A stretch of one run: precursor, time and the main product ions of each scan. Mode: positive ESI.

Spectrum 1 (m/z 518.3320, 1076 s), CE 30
(59.0604 81);
(69.8944 69);
(88.1122 100);
(175.1930 62)

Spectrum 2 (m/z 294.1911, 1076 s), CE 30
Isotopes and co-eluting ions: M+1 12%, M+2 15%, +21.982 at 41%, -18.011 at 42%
(57.4677 100);
(72.9982 92);
(127.9870 82)

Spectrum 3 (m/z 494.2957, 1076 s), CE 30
(57.0699 72);
(88.1123 79);
(97.1012 100);
(102.1278 79);
(111.1162 54)

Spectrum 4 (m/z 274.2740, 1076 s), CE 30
(53.6961 14);
(54.6375 13);
(69.1603 13);
(73.3719 13);
(76.3010 12);
(77.5187 12);
(101.0600 18);
(165.8221 15);
(274.2740 100)

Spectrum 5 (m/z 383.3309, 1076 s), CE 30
(63.6846 14);
(88.1118 26);
(91.3867 17);
(379.2060 17);
(383.3305 100)

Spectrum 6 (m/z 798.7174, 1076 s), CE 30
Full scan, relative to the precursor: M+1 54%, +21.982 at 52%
(88.1119 77);
(101.8829 46);
(184.0736 100);
(445.7288 48)

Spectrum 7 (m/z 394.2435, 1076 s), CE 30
(88.1121 96);
(89.0594 71);
(195.1225 100)

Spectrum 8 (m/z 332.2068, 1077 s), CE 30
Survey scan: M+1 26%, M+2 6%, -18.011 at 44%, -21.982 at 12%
(53.9856 30);
(58.5195 38);
(84.7954 41);
(88.1119 100);
(119.8530 39)

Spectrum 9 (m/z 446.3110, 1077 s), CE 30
(59.0605 22);
(88.1118 100);
(97.9034 15);
(102.1278 28)

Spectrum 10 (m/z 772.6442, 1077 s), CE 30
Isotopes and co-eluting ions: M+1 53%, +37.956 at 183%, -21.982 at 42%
(97.9070 15);
(184.0741 100);
(351.3856 16);
(430.9484 18);
(496.8860 18);
(738.6711 18)

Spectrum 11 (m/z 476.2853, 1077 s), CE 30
(59.0605 72);
(74.0968 46);
(88.1120 100);
(102.1277 37);
(107.0607 32);
(175.1550 31);
(289.1027 33)

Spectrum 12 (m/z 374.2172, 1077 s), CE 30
(59.0603 38);
(86.9398 32);
(88.1121 100);
(136.1650 29);
(203.1636 34);
(293.2064 32);
(339.7961 31)

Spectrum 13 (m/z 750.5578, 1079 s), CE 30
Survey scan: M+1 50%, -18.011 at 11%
(88.1119 100)

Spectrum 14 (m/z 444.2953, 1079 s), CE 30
(50.2763 20);
(59.0603 29);
(59.6650 20);
(73.5670 22);
(88.1120 100);
(93.5852 19);
(102.1277 26);
(129.6364 20);
(338.5270 20)

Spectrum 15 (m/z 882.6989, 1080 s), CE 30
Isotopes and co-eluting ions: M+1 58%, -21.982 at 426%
(96.8755 1);
(98.0784 5);
(132.0550 1);
(184.0735 5);
(633.0621 1);
(882.6987 100)

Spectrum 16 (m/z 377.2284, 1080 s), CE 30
(51.4581 17);
(59.0603 100);
(73.1407 18);
(99.0446 23);
(127.4962 18);
(140.0954 18)

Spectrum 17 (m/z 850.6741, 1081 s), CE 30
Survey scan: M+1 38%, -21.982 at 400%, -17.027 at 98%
(98.9880 7);
(184.0737 29);
(208.7855 8);
(850.6741 100)

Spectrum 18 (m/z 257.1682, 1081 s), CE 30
(88.1154 17);
(136.1593 17);
(158.8560 19);
(191.8641 20);
(203.9642 20);
(257.1673 100)

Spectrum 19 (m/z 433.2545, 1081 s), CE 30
(59.0604 100);
(88.1120 35);
(197.3434 14);
(235.5636 16);
(253.4670 15)

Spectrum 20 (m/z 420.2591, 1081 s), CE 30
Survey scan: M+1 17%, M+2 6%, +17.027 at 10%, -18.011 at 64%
(56.0353 62);
(59.0603 95);
(88.1120 100);
(102.1276 60);
(235.2987 57);
(253.8298 52);
(282.8450 59)

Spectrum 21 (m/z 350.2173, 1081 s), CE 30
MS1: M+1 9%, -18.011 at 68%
(52.0661 95);
(85.5134 94);
(99.0433 100);
(100.0294 90);
(116.1804 92)

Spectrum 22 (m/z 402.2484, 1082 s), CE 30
(59.0604 37);
(74.0964 32);
(88.1121 100);
(102.1275 63);
(308.1439 26);
(320.0435 27)

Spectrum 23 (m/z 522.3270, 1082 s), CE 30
(59.0603 44);
(88.1121 100);
(140.9154 42);
(423.0547 36)

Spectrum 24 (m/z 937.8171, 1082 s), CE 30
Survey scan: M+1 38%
(184.0764 97);
(216.8528 89);
(250.7719 100);
(271.9935 95);
(382.1605 85)

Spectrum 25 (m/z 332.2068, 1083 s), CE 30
(57.0136 47);
(60.0810 40);
(68.0395 46);
(88.1118 100);
(94.9352 39);
(278.9188 44)

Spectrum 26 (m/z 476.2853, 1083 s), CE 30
(59.0604 38);
(74.0964 30);
(88.1121 100);
(102.6638 24);
(174.4384 30);
(191.3612 29)

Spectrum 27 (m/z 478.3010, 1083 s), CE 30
(88.1119 100)

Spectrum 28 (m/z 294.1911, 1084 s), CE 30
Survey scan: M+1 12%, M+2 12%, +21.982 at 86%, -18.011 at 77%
(80.9553 89);
(95.1464 88);
(135.4961 93);
(185.4019 89);
(219.3168 90);
(267.5566 100)

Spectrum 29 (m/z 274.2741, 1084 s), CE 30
(73.6603 17);
(106.1568 16);
(168.8215 18);
(199.9927 16);
(274.2744 100)

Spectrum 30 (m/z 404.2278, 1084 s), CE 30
(88.1120 100);
(137.0356 21);
(253.0217 19);
(305.3466 23)

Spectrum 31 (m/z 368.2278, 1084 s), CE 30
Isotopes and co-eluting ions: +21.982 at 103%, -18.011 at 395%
(72.5074 100);
(91.3968 87);
(93.3424 81);
(140.7495 86);
(144.9638 82)

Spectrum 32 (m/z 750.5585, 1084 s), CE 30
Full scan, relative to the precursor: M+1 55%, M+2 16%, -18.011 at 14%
(88.1119 100);
(157.1438 4);
(448.3442 6);
(705.5029 7)

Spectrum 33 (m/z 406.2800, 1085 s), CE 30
(59.0606 47);
(88.1120 100);
(127.9399 33);
(214.8694 38);
(297.8665 37)

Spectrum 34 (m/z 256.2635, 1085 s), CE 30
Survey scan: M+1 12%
(52.7378 10);
(97.3143 9);
(111.0796 11);
(170.3210 11);
(203.0018 12);
(256.2634 100)

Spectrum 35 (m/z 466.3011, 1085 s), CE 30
(50.1201 48);
(58.8291 42);
(88.1119 100);
(90.0438 42);
(111.3315 44);
(114.2093 40);
(178.9858 46);
(317.4467 46)

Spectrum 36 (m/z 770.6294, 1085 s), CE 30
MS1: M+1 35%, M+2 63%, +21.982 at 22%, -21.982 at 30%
(146.0298 74);
(217.9893 77);
(466.1862 75);
(468.3210 100)

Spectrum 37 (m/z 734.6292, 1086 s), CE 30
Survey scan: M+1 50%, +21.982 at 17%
(184.0723 69);
(285.7063 60);
(734.6199 100)

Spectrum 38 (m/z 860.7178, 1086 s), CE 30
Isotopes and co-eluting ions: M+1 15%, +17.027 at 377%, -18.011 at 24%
(92.9360 32);
(123.9867 27);
(184.0733 79);
(268.2637 35);
(514.1971 26);
(680.6587 100)

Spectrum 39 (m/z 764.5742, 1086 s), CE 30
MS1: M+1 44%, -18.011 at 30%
(102.1275 100);
(184.0732 5);
(221.2825 4);
(278.7673 4);
(479.1140 4);
(558.2255 4);
(759.6800 5)

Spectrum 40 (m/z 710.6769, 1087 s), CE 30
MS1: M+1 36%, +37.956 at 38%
(83.9002 91);
(88.1115 99);
(133.0644 87);
(173.0134 81);
(227.1492 89);
(351.8670 100);
(649.6106 89)

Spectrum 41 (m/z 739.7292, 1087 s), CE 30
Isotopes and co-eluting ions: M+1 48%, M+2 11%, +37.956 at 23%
(88.1120 100);
(100.9632 6);
(251.1821 6);
(323.9305 6)

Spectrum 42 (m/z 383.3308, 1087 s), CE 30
(101.9419 14);
(141.9003 16);
(147.8508 17);
(166.1029 13);
(278.7879 17);
(383.3311 100)

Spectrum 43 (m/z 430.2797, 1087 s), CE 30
(54.4497 27);
(62.5369 23);
(88.1120 100);
(93.2449 22);
(102.1275 35);
(102.8749 23);
(104.1709 23);
(221.3017 25);
(226.6378 23)

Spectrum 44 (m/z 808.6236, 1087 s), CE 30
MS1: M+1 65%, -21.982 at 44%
(88.1119 2);
(95.0853 2);
(102.1277 2);
(184.0732 10);
(210.0755 2);
(250.1072 6);
(264.1228 9);
(436.2857 2);
(504.3500 2);
(758.5864 9);
(776.5966 55);
(777.6013 8);
(808.6229 100)

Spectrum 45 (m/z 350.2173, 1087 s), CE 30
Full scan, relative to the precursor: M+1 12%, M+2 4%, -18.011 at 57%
(58.6277 89);
(85.8933 92);
(147.4427 92);
(188.1316 90);
(245.3311 100)

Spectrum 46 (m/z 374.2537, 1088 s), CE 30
(51.6770 23);
(57.2918 21);
(57.8308 21);
(60.8981 20);
(88.1116 100);
(146.7653 19);
(198.9638 21);
(275.5771 21);
(351.5014 21)

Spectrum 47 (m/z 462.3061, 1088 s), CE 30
(57.8937 32);
(60.9192 25);
(63.9235 27);
(66.0869 27);
(88.1120 100);
(102.1274 68);
(449.5117 28)

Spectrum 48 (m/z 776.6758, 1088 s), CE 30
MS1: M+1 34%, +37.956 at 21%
(88.1122 92);
(89.0596 39);
(129.9628 35);
(184.0741 100);
(203.7713 36);
(523.4654 36);
(635.5937 35)

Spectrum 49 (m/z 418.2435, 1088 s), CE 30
(59.0603 39);
(74.0965 42);
(88.1119 100);
(102.1278 48)

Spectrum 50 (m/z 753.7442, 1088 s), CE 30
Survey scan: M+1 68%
(88.1119 31);
(102.1275 100);
(184.0736 30);
(234.7445 22)

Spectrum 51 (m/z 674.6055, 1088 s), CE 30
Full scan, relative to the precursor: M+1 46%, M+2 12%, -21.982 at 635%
(88.1126 75);
(99.9145 66);
(184.0729 100);
(188.8827 75);
(354.0292 71);
(431.5237 96);
(533.1738 74);
(622.0437 70)

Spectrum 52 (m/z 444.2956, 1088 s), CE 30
(88.1120 100);
(90.0338 29);
(307.3422 30);
(398.7605 29)

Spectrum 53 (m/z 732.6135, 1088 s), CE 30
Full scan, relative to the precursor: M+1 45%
(89.0596 96);
(120.9782 60);
(184.0741 100);
(284.9208 69);
(455.9511 81);
(591.5681 94);
(598.6458 64)

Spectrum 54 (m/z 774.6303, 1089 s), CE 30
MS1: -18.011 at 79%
(114.0641 26);
(118.8907 24);
(184.0734 100);
(197.0815 79);
(198.0835 29);
(236.2204 27);
(367.3755 28);
(715.6124 30)

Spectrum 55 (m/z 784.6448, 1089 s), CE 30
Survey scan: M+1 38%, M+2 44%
(173.0820 48);
(184.0736 100);
(365.2559 52);
(584.5587 56)

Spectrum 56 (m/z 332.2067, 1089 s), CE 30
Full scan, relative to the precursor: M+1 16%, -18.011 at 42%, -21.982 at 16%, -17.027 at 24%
(64.8654 35);
(88.1123 100);
(89.6291 38);
(108.5220 40)

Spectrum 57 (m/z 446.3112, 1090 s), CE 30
(59.0603 23);
(88.1119 100);
(102.1276 37);
(418.4355 19)

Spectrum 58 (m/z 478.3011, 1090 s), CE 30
(88.1119 100)

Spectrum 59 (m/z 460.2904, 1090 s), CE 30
(59.0602 35);
(70.9461 29);
(88.1122 90);
(102.1273 49);
(119.0855 81);
(122.0007 29);
(159.0655 100);
(383.3130 79);
(405.2843 30)

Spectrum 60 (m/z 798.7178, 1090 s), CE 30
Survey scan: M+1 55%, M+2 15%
(113.0598 100);
(184.0733 86);
(191.8779 33);
(535.0691 28);
(738.6060 47)

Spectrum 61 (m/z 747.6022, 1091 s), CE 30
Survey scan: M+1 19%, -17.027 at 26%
(89.0593 63);
(108.9510 34);
(197.0813 100);
(198.0831 43);
(455.5577 42)

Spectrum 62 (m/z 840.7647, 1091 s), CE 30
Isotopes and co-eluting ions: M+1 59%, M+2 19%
(88.1119 100);
(184.0739 4);
(699.6312 12)

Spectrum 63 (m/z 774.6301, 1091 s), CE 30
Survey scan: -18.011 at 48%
(83.0070 12);
(121.8486 12);
(184.0735 39);
(603.5663 28);
(635.5956 26);
(715.6224 100)

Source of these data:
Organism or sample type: Caenorhabditis elegans
Mass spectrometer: Thermo Orbitrap ID-X Tribrid
Medium: NGM plates with OP50, 51 mM NaCl
Genotype: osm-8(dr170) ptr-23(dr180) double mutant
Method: positive mode lipidomics, C18
Time: day 1 adult
Material: whole worms (day 1 adults)
Sample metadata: sample source: C.Elegans tissue
Title: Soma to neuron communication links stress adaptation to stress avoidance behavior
